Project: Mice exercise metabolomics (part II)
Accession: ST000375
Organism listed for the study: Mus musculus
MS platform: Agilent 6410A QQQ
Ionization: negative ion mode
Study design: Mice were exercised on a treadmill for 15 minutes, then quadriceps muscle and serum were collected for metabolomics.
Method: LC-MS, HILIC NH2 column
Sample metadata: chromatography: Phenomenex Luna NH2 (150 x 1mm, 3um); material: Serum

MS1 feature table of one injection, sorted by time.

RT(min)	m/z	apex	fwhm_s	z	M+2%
5.67	790.541	1.3e3	44	-	-
5.67	127.047	1.2e3	10	-	-
5.67	329.153	1.0e3	6	-	-
5.69	230.989	1.3e3	10	-	-
5.71	241.100	2.9e3	12	-	-
5.71	177.048	2.1e3	6	-	-
5.71	343.139	1.6e3	6	-	-
5.71	173.047	1.3e3	54	-	-
5.72	347.175	1.3e3	43	-	-
5.72	185.160	1.1e3	6	-	-
5.74	150.039	1.1e3	15	-	-
5.77	233.053	1.9e3	32	-	-
5.77	341.117	1.7e3	9	-	-
5.77	305.103	1.5e3	14	-	-
5.77	179.059	1.4e3	8	-	-
5.77	419.208	1.1e3	10	-	-
5.79	61.992	3.2e3	72	-	-
5.79	345.162	1.5e3	18	-	-
5.79	149.052	1.3e3	21	-	-
5.81	375.183	1.3e3	6	-	-
5.82	173.962	1.4e3	113	-	-
5.84	301.105	1.8e3	6	-	-
5.86	230.992	1.3e3	15	-	-
5.86	187.109	1.1e3	8	-	-
5.87	232.928	1.1e3	56	-	-
5.87	634.240	1.1e3	12	-	-
5.87	465.236	1.0e3	24	-	-
5.89	249.033	1.7e3	6	-	-
5.89	285.051	1.7e3	4	-	-
5.91	391.198	1.5e3	6	-	-
5.91	317.156	1.3e3	22	-	-
5.91	280.989	1.2e3	39	-	-
5.91	387.186	1.2e3	14	-	-
5.91	274.061	1.0e3	37	-	-
5.92	241.097	2.8e3	9	-	-
5.92	215.096	1.6e3	12	-	-
5.92	305.091	1.5e3	7	-	-
5.92	407.202	1.2e3	31	-	-
5.92	192.036	1.1e3	5	-	-
5.94	599.320	1.8e3	6	-	-
5.96	286.093	1.3e3	15	-	-
5.96	409.208	1.1e3	36	-	-
5.97	241.099	2.6e3	24	-	-
5.97	345.156	1.4e3	7	-	-
5.97	173.960	1.4e3	8	-	-
5.97	329.155	1.3e3	7	-	-
5.97	215.045	1.1e3	22	-	-
5.97	347.171	1.1e3	8	-	-
5.97	313.239	1.0e3	17	-	-
5.97	421.213	1.0e3	12	-	-
5.99	431.221	1.1e3	26	-	-
5.99	224.169	1.1e3	22	-	-
6.01	199.075	3.4e3	28	-	-
6.01	199.010	1.3e3	10	-	-
6.01	343.149	1.2e3	8	-	-
6.01	157.239	1.2e3	12	-	-
6.01	280.986	1.1e3	10	-	-
6.01	179.059	1.0e3	4	-	-
6.02	131.060	3.3e3	47	-	-
6.04	174.062	1.1e3	22	-	-
6.06	328.097	1.3e3	18	-	-
6.06	333.165	1.3e3	5	-	-
6.06	356.146	1.2e3	23	-	-
6.06	180.998	1.2e3	8	-	-
6.06	174.066	1.2e3	12	-	-
6.07	161.049	1.4e3	35	-	-
6.07	185.087	1.3e3	22	-	-
6.07	894.622	1.1e3	19	-	-
6.07	231.093	1.0e3	24	-	-
6.07	417.211	1.0e3	7	-	-
6.09	314.132	1.8e3	45	-	-
6.09	417.077	1.1e3	35	-	-
6.09	253.027	1.1e3	19	-	-
6.11	180.038	3.0e3	12	-	-
6.11	206.015	2.8e3	43	-	-
6.11	285.052	1.7e3	23	-	-
6.11	286.093	1.4e3	5	-	-
6.11	215.100	1.3e3	7	-	-
6.11	403.202	1.3e3	48	-	-
6.11	465.236	1.2e3	15	-	-
6.11	405.103	1.1e3	16	-	-
6.11	143.073	1.1e3	19	-	-
6.11	277.137	1.0e3	17	-	-
6.12	293.184	1.7e3	10	-	-
6.12	375.187	1.6e3	16	-	-
6.12	215.042	1.1e3	8	-	-
6.12	315.254	1.0e3	10	-	-
6.14	230.997	1.3e3	4	-	-
6.14	634.242	1.0e3	15	-	-
6.16	212.062	1.7e3	24	-	-
6.16	331.154	1.3e3	28	-	-
6.17	888.577	3.5e3	13	1	-
6.17	908.544	3.5e3	13	1	-
6.17	173.100	2.8e3	6	-	-
6.17	910.559	2.5e3	12	1	-
6.17	247.053	2.5e3	7	-	-
6.17	157.017	2.2e3	33	-	-
6.17	300.116	2.0e3	41	-	-
6.17	249.033	1.6e3	8	-	-
6.17	248.033	1.4e3	12	-	-
